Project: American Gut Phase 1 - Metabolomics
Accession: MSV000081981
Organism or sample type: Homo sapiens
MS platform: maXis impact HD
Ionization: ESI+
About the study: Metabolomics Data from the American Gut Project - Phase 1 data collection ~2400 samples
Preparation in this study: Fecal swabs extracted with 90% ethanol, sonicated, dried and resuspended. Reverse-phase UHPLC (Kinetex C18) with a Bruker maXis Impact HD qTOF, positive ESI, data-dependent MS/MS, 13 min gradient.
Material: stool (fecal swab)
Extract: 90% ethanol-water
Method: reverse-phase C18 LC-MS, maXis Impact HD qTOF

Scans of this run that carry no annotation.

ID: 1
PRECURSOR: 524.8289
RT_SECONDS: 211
mz	RA (%)
89.060	75
102.069	13
124.080	14
133.085	100
166.092	21
177.114	62
188.102	8
199.126	25
221.138	60
232.132	9
243.144	13
265.162	10
353.224	18
523.274	66
$$$$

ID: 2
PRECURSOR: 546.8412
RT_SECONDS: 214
mz	RA (%)
80.057	17
87.046	9
89.061	69
131.073	10
133.085	100
144.078	11
177.113	48
188.104	19
199.123	13
210.117	23
221.137	35
243.148	28
545.287	38
546.842	13
$$$$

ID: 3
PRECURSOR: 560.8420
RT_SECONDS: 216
mz	RA (%)
87.045	8
89.060	59
102.068	12
124.081	15
133.086	100
146.098	12
155.099	21
164.107	11
177.113	59
187.081	8
199.127	49
221.138	52
239.151	12
557.832	21
$$$$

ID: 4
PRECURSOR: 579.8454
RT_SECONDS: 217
mz	RA (%)
89.060	45
133.087	100
177.111	49
188.106	20
221.138	27
232.127	27
254.143	23
568.854	47
569.358	35
571.331	30
571.827	30
577.369	40
577.874	31
579.845	87
$$$$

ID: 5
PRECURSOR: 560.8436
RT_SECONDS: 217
mz	RA (%)
89.060	51
102.065	8
117.092	9
124.081	18
133.085	100
155.098	33
168.107	10
177.112	60
199.125	24
219.127	8
221.137	26
265.166	23
344.146	8
557.831	15
$$$$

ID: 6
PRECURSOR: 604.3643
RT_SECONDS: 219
mz	RA (%)
89.060	74
124.081	27
133.087	100
175.098	12
177.113	47
199.124	27
221.138	44
243.151	19
265.166	12
309.195	14
593.348	35
601.861	28
602.358	27
602.864	17
$$$$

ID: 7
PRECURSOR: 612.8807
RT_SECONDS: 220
mz	RA (%)
89.060	100
131.070	29
133.086	79
177.113	76
199.120	27
221.137	56
233.136	20
254.142	14
344.178	20
468.250	21
593.327	33
609.356	20
611.334	52
612.886	16
$$$$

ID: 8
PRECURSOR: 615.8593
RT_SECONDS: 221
mz	RA (%)
89.060	96
131.069	28
133.085	100
134.088	30
166.095	25
177.115	60
199.127	21
232.922	20
243.148	38
245.934	21
265.163	38
276.155	21
339.716	17
613.341	21
$$$$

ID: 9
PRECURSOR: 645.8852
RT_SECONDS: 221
mz	RA (%)
89.062	98
133.089	100
144.077	28
177.111	85
221.138	51
634.898	48
635.406	23
637.372	40
637.876	26
638.378	24
643.412	62
643.909	50
644.012	28
645.884	97
$$$$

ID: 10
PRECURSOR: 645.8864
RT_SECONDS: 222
mz	RA (%)
89.059	50
133.086	78
144.077	14
177.114	38
254.143	16
634.900	29
635.398	21
637.371	27
637.857	18
638.382	19
643.410	58
643.904	27
644.013	26
645.886	100
$$$$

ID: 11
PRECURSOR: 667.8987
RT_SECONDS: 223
mz	RA (%)
89.059	64
133.087	64
177.111	30
179.115	11
193.048	26
221.140	22
354.982	13
656.908	28
659.385	34
659.880	17
665.422	100
665.912	24
666.370	12
667.903	77
$$$$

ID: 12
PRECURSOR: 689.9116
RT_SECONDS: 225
mz	RA (%)
89.061	56
133.086	62
155.098	10
177.118	22
178.116	13
243.151	18
254.151	13
646.165	11
678.917	25
679.431	41
681.387	15
687.436	49
687.933	29
689.914	100
$$$$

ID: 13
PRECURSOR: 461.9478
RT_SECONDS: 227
mz	RA (%)
80.056	22
87.045	23
89.060	70
102.074	14
111.077	21
124.080	65
133.087	100
134.090	27
146.095	15
155.099	70
175.097	16
177.111	63
221.142	24
459.235	17
$$$$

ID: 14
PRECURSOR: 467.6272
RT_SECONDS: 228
mz	RA (%)
89.061	100
102.066	20
124.080	38
133.086	32
168.105	14
177.114	60
188.108	21
215.130	94
216.133	22
221.141	19
303.180	26
345.141	43
435.261	28
453.271	23
$$$$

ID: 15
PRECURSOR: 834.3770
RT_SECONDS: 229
mz	RA (%)
126.091	5
180.103	100
181.105	13
305.183	31
306.193	5
530.196	28
531.199	13
576.164	4
834.377	31
$$$$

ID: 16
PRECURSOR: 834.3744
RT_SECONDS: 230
mz	RA (%)
180.102	100
181.105	12
305.189	31
306.190	14
530.189	22
531.204	8
834.366	15
$$$$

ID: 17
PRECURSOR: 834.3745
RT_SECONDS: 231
mz	RA (%)
81.068	4
126.090	5
167.150	5
180.102	100
181.103	10
305.186	33
306.185	6
530.193	23
531.202	9
834.371	20
$$$$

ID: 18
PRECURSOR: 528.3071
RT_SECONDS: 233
mz	RA (%)
80.055	32
89.059	100
102.066	27
133.086	95
146.093	26
175.096	21
177.108	22
188.103	30
199.129	44
215.127	55
232.133	42
243.151	18
259.155	24
265.137	19
$$$$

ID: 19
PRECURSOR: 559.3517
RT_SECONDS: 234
mz	RA (%)
89.061	9
133.085	18
215.128	100
216.132	16
259.152	10
303.182	11
523.310	26
524.308	9
541.325	20
542.325	8
557.312	8
557.642	7
559.351	24
$$$$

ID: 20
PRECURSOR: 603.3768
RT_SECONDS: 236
mz	RA (%)
89.057	6
125.098	4
133.085	13
177.112	6
215.128	100
216.131	15
259.154	17
301.154	5
303.179	7
347.202	5
567.334	20
585.349	14
586.343	6
603.377	14
$$$$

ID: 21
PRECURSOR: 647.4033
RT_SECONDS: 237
mz	RA (%)
89.059	8
125.098	4
133.086	9
177.114	7
215.128	100
216.131	9
259.151	9
303.180	14
611.356	6
629.375	15
647.404	17
$$$$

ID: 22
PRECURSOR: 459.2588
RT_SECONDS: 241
mz	RA (%)
89.058	6
95.025	5
133.084	10
134.089	6
135.121	7
136.112	6
161.143	5
165.077	6
192.982	6
221.140	10
228.118	6
270.132	7
303.176	6
459.255	100
$$$$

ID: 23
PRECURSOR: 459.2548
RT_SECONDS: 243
mz	RA (%)
95.054	7
124.073	7
133.973	6
155.099	8
196.034	8
219.119	7
271.096	8
297.110	6
303.174	7
357.247	6
358.883	6
389.089	10
413.987	7
459.254	100
$$$$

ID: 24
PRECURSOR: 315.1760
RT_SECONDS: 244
mz	RA (%)
149.036	8
174.087	7
179.081	7
195.088	10
200.938	8
201.117	11
221.098	11
233.075	10
245.087	7
246.119	10
280.107	7
282.240	12
291.058	9
315.179	100
$$$$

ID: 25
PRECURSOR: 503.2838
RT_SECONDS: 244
mz	RA (%)
87.043	9
89.058	13
115.080	5
131.072	6
133.085	10
146.093	10
155.101	11
191.101	5
199.132	6
217.089	5
320.754	6
445.192	7
501.277	7
503.288	100
$$$$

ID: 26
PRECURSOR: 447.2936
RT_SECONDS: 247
mz	RA (%)
166.093	4
193.049	2
215.126	5
237.077	4
305.144	2
342.782	2
351.196	5
383.205	3
427.243	3
427.742	4
428.281	2
428.329	3
430.328	3
447.293	100
$$$$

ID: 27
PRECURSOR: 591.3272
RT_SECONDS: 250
mz	RA (%)
80.054	5
89.059	13
133.085	20
177.111	14
199.131	7
265.164	6
299.137	12
464.222	6
466.236	24
467.231	7
468.248	5
588.385	5
589.307	8
591.327	100
$$$$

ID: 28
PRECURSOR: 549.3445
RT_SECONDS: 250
mz	RA (%)
89.061	13
124.047	8
177.113	9
199.132	44
239.153	6
299.174	48
300.183	81
301.188	29
424.267	12
425.268	13
426.260	10
529.226	6
547.309	75
549.341	100
$$$$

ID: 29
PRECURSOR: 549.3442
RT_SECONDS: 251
mz	RA (%)
188.112	6
197.112	6
199.132	45
225.143	6
299.175	46
300.181	75
301.187	17
424.255	12
425.271	25
426.268	7
487.141	6
546.524	6
547.306	46
549.345	100
$$$$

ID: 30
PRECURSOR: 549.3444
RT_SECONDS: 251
mz	RA (%)
89.061	5
133.087	5
199.132	45
200.137	7
225.138	8
271.144	7
299.175	75
300.184	72
301.190	17
424.261	12
425.271	9
528.872	6
547.301	22
549.342	100
$$$$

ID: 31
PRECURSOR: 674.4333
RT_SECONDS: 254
mz	RA (%)
121.105	10
131.072	9
133.089	15
135.083	10
199.133	100
200.133	13
315.208	10
357.215	9
471.256	11
640.398	10
657.369	12
668.906	13
672.430	12
674.438	96
$$$$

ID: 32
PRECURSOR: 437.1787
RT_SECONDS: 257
mz	RA (%)
131.072	5
142.078	6
160.091	4
175.111	12
208.093	5
235.135	23
241.038	5
260.197	5
290.169	6
303.163	6
317.135	7
360.377	5
377.155	12
437.181	100
$$$$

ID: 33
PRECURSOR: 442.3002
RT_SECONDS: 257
mz	RA (%)
87.047	6
89.059	5
133.087	7
143.106	100
144.108	8
187.137	5
202.100	6
295.220	4
383.113	4
385.177	7
421.145	5
425.276	37
440.201	7
442.294	17
$$$$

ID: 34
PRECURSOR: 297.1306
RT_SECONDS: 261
mz	RA (%)
95.086	28
138.968	8
184.908	14
192.921	8
195.173	8
219.080	12
236.147	8
237.094	17
266.138	11
268.100	8
280.303	9
288.150	11
295.150	64
297.133	100
$$$$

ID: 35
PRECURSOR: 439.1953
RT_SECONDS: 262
mz	RA (%)
133.104	12
137.092	6
159.117	9
177.126	13
307.967	7
319.153	14
355.244	7
379.167	25
381.197	7
383.213	7
394.203	6
437.177	13
437.244	7
439.197	100
$$$$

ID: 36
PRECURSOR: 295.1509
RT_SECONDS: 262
mz	RA (%)
79.051	38
108.088	39
121.099	54
143.046	45
153.127	57
155.109	74
213.145	39
213.204	54
216.139	39
235.130	100
237.108	67
255.273	46
272.198	62
293.151	41
$$$$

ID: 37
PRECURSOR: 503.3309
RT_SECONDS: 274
mz	RA (%)
127.115	80
143.099	57
185.133	91
199.029	64
201.127	88
257.126	77
374.137	68
415.140	55
453.333	62
455.137	68
481.228	68
484.346	57
485.128	57
501.287	100
$$$$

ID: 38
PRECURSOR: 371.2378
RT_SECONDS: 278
mz	RA (%)
127.075	4
133.109	7
135.115	5
159.121	6
184.043	4
203.149	5
237.146	12
286.861	6
297.173	5
311.201	6
315.164	5
339.240	5
369.223	10
371.242	100
$$$$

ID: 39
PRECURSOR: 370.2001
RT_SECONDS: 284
mz	RA (%)
105.070	7
107.035	6
109.098	6
121.101	12
132.012	6
133.101	7
146.023	6
191.108	8
233.114	6
276.095	6
291.952	8
310.182	8
360.034	8
370.205	100
$$$$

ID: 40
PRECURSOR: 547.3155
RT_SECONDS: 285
mz	RA (%)
124.078	23
173.099	21
255.148	71
256.151	19
258.119	19
333.174	31
347.197	21
383.233	21
415.029	18
422.244	100
423.271	20
491.305	20
544.961	18
545.319	65
$$$$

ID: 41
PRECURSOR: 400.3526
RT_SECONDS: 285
mz	RA (%)
121.101	4
135.145	4
182.972	3
200.175	4
219.143	6
221.154	3
258.130	3
283.967	4
294.199	5
311.065	4
376.999	3
384.280	3
398.341	9
400.357	100
$$$$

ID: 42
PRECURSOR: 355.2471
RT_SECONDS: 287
mz	RA (%)
101.951	5
131.091	5
137.131	4
162.943	5
194.129	8
198.869	6
229.282	4
239.094	6
254.943	4
273.051	4
290.064	4
311.207	4
353.173	6
355.248	100
$$$$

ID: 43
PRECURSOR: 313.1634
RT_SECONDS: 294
mz	RA (%)
95.048	4
143.104	5
149.131	4
153.058	4
165.169	4
177.057	5
202.082	5
209.120	9
238.115	5
255.089	4
275.199	5
291.104	5
311.185	8
313.163	100
$$$$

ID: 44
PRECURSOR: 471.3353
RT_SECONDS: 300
mz	RA (%)
133.085	4
171.138	100
172.142	9
453.305	16
454.308	6
$$$$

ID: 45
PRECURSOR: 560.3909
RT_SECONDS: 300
mz	RA (%)
89.060	5
133.086	6
171.138	100
172.141	13
541.357	23
542.362	6
558.385	48
$$$$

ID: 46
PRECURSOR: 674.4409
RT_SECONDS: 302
mz	RA (%)
89.060	5
133.084	7
171.138	100
172.142	11
674.441	5
$$$$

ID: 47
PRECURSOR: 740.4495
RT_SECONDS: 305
mz	RA (%)
171.136	3
172.140	2
595.337	3
737.497	3
740.450	100
$$$$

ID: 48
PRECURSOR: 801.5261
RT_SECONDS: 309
mz	RA (%)
411.250	100
412.253	32
413.267	50
414.269	12
799.508	5
801.528	6
$$$$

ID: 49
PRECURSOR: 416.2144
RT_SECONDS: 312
mz	RA (%)
119.086	100
120.089	10
135.079	11
281.139	4
$$$$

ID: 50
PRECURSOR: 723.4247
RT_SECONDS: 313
mz	RA (%)
373.284	7
374.287	5
409.216	7
411.250	100
412.252	33
413.264	5
438.194	6
439.203	6
446.249	6
521.819	5
721.297	5
721.364	5
721.434	15
723.419	5
$$$$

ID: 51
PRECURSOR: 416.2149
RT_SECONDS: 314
mz	RA (%)
91.052	5
119.086	100
120.092	11
135.079	14
221.155	6
381.318	5
$$$$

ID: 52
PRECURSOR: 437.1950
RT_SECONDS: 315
mz	RA (%)
98.067	6
135.119	6
161.106	9
215.176	7
258.117	7
269.180	6
371.099	7
387.869	6
395.235	9
405.159	11
430.136	13
432.170	7
435.172	6
437.193	100
$$$$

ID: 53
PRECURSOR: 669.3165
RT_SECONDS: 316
mz	RA (%)
241.192	7
299.166	7
303.177	10
323.183	7
333.208	8
335.165	17
343.128	18
357.148	100
437.201	7
652.387	8
662.762	7
665.424	7
666.354	7
669.323	9
$$$$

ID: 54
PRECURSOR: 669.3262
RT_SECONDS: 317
mz	RA (%)
109.101	8
177.960	9
180.105	8
183.131	9
295.170	9
343.132	15
357.145	100
358.132	8
359.136	11
367.030	8
368.194	9
506.036	8
652.432	8
665.879	9
$$$$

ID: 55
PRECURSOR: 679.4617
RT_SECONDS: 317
mz	RA (%)
102.074	6
173.095	3
335.165	5
335.215	4
343.134	8
357.145	11
379.245	3
540.008	4
541.297	4
569.297	4
604.361	6
676.433	5
677.330	4
679.465	100
$$$$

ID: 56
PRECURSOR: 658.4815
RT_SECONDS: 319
mz	RA (%)
114.902	14
117.090	100
175.131	43
233.173	54
291.212	17
343.135	25
349.253	21
357.143	13
483.346	13
545.069	12
655.287	15
655.328	21
656.338	14
658.478	27
$$$$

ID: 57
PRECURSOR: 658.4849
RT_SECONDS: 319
mz	RA (%)
87.042	10
97.067	10
99.079	9
117.090	100
119.088	10
169.031	10
175.133	69
233.169	23
294.230	12
357.147	11
511.377	11
595.304	14
655.325	28
656.346	13
$$$$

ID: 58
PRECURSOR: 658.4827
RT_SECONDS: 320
mz	RA (%)
117.092	79
135.102	13
175.133	100
185.153	11
220.103	10
233.137	10
233.181	34
254.233	10
291.222	27
307.260	9
317.094	9
349.274	24
655.273	20
656.321	18
$$$$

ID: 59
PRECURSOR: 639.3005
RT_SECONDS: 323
mz	RA (%)
89.059	14
102.060	12
119.085	15
129.071	13
177.114	13
191.141	17
199.146	20
240.194	13
323.255	22
519.259	14
521.236	12
559.264	12
579.284	24
639.301	100
$$$$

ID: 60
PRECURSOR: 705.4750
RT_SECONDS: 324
mz	RA (%)
133.090	7
187.148	7
215.177	4
217.195	4
235.175	5
243.211	8
339.258	7
357.152	5
357.278	100
358.287	28
371.162	6
375.292	12
375.326	4
415.279	7
$$$$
